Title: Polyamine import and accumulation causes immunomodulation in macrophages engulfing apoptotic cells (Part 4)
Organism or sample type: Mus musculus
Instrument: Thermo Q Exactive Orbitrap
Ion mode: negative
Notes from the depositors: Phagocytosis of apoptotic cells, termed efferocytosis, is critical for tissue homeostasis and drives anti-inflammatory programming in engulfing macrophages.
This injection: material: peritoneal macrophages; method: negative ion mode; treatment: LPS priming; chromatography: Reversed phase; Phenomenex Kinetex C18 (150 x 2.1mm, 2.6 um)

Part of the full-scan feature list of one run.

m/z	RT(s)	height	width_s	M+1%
78.957	34	1.1e7	1	0
366.846	34	2.4e5	3	-
389.060	35	1.3e6	5	12
526.823	35	7.7e5	3	-
428.847	35	6.3e5	4	-
78.957	35	1.6e7	2	0
624.800	35	7.5e5	3	-
330.870	35	4.3e5	4	-
85.028	35	4.2e5	4	-
117.018	35	2.9e5	5	-
640.933	35	2.0e5	5	-
722.778	35	1.9e5	3	-
646.783	35	1.5e5	4	-
129.018	35	1.2e6	4	7
96.968	36	1.5e8	4	-
390.900	36	2.3e6	3	-
488.877	36	6.9e5	3	-
586.854	36	2.6e5	2	-
194.945	36	4.8e7	4	0
176.935	36	2.2e7	4	0
292.923	36	1.1e7	3	-
412.882	36	1.8e6	3	-
510.858	36	5.9e5	3	-
72.942	36	5.8e5	3	-
158.924	36	5.7e5	3	-
294.927	36	2.8e5	3	-
608.836	36	2.6e5	3	-
132.945	36	4.9e7	3	0
78.957	36	1.7e7	3	-
122.968	36	9.0e6	4	-
216.928	36	2.7e6	3	-
314.905	36	2.5e6	3	-
156.924	36	1.4e6	2	-
146.045	36	8.1e5	4	6
198.917	36	5.5e5	3	-
123.968	36	4.2e5	5	-
124.965	36	2.8e5	4	-
88.986	36	2.6e5	2	-
336.887	36	2.5e5	2	-
532.841	36	1.9e5	2	-
434.864	36	1.9e5	2	-
630.817	36	1.7e5	2	-
96.968	37	1.6e8	1	0
103.013	37	2.0e6	10	-
252.905	37	2.3e5	2	-
96.968	37	1.4e8	1	0
196.894	37	2.4e6	2	-
94.924	37	1.9e6	1	-
195.975	37	1.5e6	1	-
193.978	37	1.1e6	1	-
140.010	37	6.9e5	2	-
197.972	37	6.3e5	1	-
80.973	37	5.8e5	3	-
329.482	37	3.2e5	1	-
197.894	37	2.4e5	2	-
303.979	37	2.2e5	1	-
354.985	37	1.7e5	2	-
344.998	37	1.7e5	1	-
328.484	37	1.7e5	1	-
134.893	37	1.8e7	2	-
154.927	37	8.7e6	2	-
136.890	37	6.2e6	2	-
70.945	37	3.2e6	1	-
156.924	37	2.9e6	1	-
142.972	37	2.1e6	2	-
135.893	37	1.9e6	2	6
87.971	37	1.8e6	1	-
89.968	37	1.2e6	1	-
144.868	37	7.5e5	1	-
146.865	37	7.1e5	1	-
162.841	37	7.0e5	2	-
144.969	37	6.4e5	2	-
164.839	37	6.3e5	1	-
123.948	37	5.9e5	1	-
125.945	37	5.6e5	1	-
163.839	37	5.0e5	1	-
99.924	37	4.9e5	1	-
165.836	37	3.9e5	2	-
108.918	37	3.5e5	1	-
274.887	37	3.2e5	2	-
74.939	37	3.0e5	1	-
106.921	37	3.0e5	1	-
166.834	37	3.0e5	1	-
82.970	37	2.6e5	4	-
148.863	37	2.4e5	1	-
127.942	37	1.7e5	1	-
91.965	37	1.7e5	1	-
347.039	37	1.5e5	1	-
92.926	38	4.5e7	2	-
152.882	38	5.4e6	1	-
150.885	38	5.2e6	1	-
212.886	38	3.2e6	1	-
116.927	38	2.1e6	2	-
154.880	38	1.7e6	1	-
272.842	38	1.1e6	2	-
306.076	38	3.6e5	1	-
250.860	38	3.4e5	1	-
138.913	38	1.8e5	1	-
145.061	38	1.8e5	2	-
102.955	38	3.1e6	1	-
104.952	38	1.1e6	1	-
234.868	38	6.6e5	1	-
74.960	38	3.7e5	1	-
236.865	38	3.5e5	1	-
103.951	38	3.1e5	1	-
141.016	38	4.8e7	1	4
215.032	38	3.2e7	2	7
116.971	38	1.5e7	1	2
237.091	38	3.3e6	1	7
213.016	38	1.5e6	2	-
280.978	38	1.4e6	1	-
198.975	38	1.1e6	1	-
124.006	38	1.0e6	2	-
362.982	38	8.6e5	1	-
68.013	38	5.3e5	3	-
266.963	38	4.9e5	1	-
282.975	38	4.3e5	1	-
164.956	38	4.1e5	2	-
260.976	38	4.1e5	3	-
282.957	38	4.1e5	4	-
348.966	38	3.7e5	2	-
200.972	38	3.3e5	1	-
184.959	38	3.1e5	1	-
320.971	38	2.9e5	2	-
364.978	38	2.4e5	2	-
176.927	38	2.1e5	4	-
200.954	38	1.9e5	3	-
179.055	39	1.6e7	2	6
119.034	39	2.7e6	2	4
161.044	39	2.5e6	2	6
143.034	39	1.8e6	2	6
87.007	39	1.4e6	2	-
177.039	39	1.2e6	1	-
131.034	39	7.0e5	2	-
129.018	39	5.5e5	1	-
85.028	39	4.6e5	3	-
149.044	39	4.4e5	2	-
159.029	39	4.4e5	1	-
277.033	39	3.8e5	1	-
403.083	39	2.4e5	2	-
239.077	39	2.2e6	2	9
225.061	39	2.1e6	2	7
359.119	39	8.5e5	1	14
321.080	39	6.8e5	2	-
261.059	39	2.5e5	2	-
307.064	39	1.7e5	3	-
82.953	39	1.8e5	3	-
141.015	40	6.2e7	1	-
94.979	40	2.2e5	3	-
115.919	40	2.0e5	3	-
121.030	40	1.6e5	2	-
84.989	40	6.5e5	5	-
134.046	40	2.6e5	1	-
130.086	40	1.9e5	1	-
75.007	40	9.8e5	4	-
127.000	41	1.9e7	17	3
99.005	41	4.1e6	6	2
181.008	41	2.9e6	7	4
263.012	41	1.7e6	7	6
127.995	41	7.5e5	15	-
166.993	41	6.4e5	6	-
246.981	41	6.0e5	4	5
248.996	41	6.0e5	5	6
396.971	41	2.9e5	6	-
142.995	41	2.2e5	6	-
232.965	41	2.1e5	5	-
141.015	41	7.0e7	2	5
223.019	41	6.6e6	15	-
209.004	41	2.0e6	16	6
345.015	41	1.5e6	6	9
113.021	41	1.2e6	6	-
427.018	41	7.4e5	7	14
331.000	41	7.2e5	5	8
276.991	41	7.2e5	17	-
97.039	41	5.3e5	5	-
410.987	41	4.9e5	6	12
413.003	41	4.2e5	6	12
574.993	41	3.8e5	7	15
194.988	41	3.5e5	21	-
509.021	41	3.5e5	6	15
328.984	41	3.4e5	5	10
656.996	41	2.6e5	9	18
478.974	41	2.5e5	7	11
495.006	41	2.1e5	7	-
316.984	41	1.7e5	5	-
185.017	41	1.6e5	8	-
314.968	41	1.6e5	4	-
492.990	42	3.9e5	6	14
560.977	42	3.2e5	8	13
113.979	42	2.0e5	17	-
96.968	43	9.0e5	5	-
642.981	44	2.6e5	9	17
724.984	44	2.1e5	9	-
739.000	45	2.0e5	9	-
124.000	45	2.0e5	16	-
806.987	45	1.7e5	8	-
141.015	45	6.1e7	6	-
387.026	45	4.8e6	13	11
291.007	45	3.2e6	15	8
469.029	45	2.7e6	13	14
